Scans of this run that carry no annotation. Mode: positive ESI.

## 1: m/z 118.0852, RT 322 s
top: [118.087]
mid: [118.120]
low: [118.357]

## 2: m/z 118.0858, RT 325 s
top: [118.083]
mid: [117.113,118.062]

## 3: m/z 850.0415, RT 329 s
top: [807.975,808.009]
high: [227.923,229.926,251.089,306.138,417.178,451.859,474.959,493.269,495.201,675.986,742.786,751.094,807.925,809.004,850.031]
mid: [236.971,371.202,460.979,592.876,655.019]

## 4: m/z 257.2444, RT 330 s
top: [131.991,163.146,164.935,197.132,211.204,221.190,239.020,239.123]
high: [212.138,235.276]

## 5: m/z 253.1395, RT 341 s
top: [253.139]
high: [237.219]
mid: [111.080,165.055,166.053,212.007,213.009,213.192,219.205,226.138]
low: [221.097,238.166]

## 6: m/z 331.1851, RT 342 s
top: [331.182]
mid: [219.118,223.059,277.159,329.201]

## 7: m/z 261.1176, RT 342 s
top: [136.071,146.107,164.934,190.965,219.112,229.078,231.064,250.058,259.123]
high: [230.223,233.130,237.949]

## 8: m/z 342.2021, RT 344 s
top: [342.198]
mid: [164.914,180.021,216.130,225.056,228.263,233.122,237.983,243.101,281.240,299.135,299.173,300.168,313.101,340.021]
low: [299.878]

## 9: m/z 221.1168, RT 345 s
top: [221.114]
mid: [95.084,110.107,111.040,119.083,137.056,147.107,148.097,165.043,177.063,182.064,193.010,193.122]

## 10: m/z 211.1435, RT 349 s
top: [211.141]
low: [151.098,167.150,169.077,195.121]

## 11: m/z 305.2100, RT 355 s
top: [305.207]
mid: [206.047,289.163]
low: [226.040,246.028,259.253,282.979,287.953,303.156]

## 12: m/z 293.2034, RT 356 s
top: [293.208]
mid: [95.085,164.143,218.123,221.189,235.099,264.209,274.190,277.172,291.224]
low: [236.172,291.104]

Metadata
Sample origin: Staphylococcus epidermidis
Mass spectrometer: maXis
Study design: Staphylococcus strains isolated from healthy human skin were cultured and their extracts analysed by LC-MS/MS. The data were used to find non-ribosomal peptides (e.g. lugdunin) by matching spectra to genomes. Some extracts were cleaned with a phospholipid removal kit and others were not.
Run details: setting: healthy human skin isolate; extract: methanol; medium: Tryptic Soy Broth; material: bacterial culture supernatant extract
Study: Staphylococcus healthy skin isolates
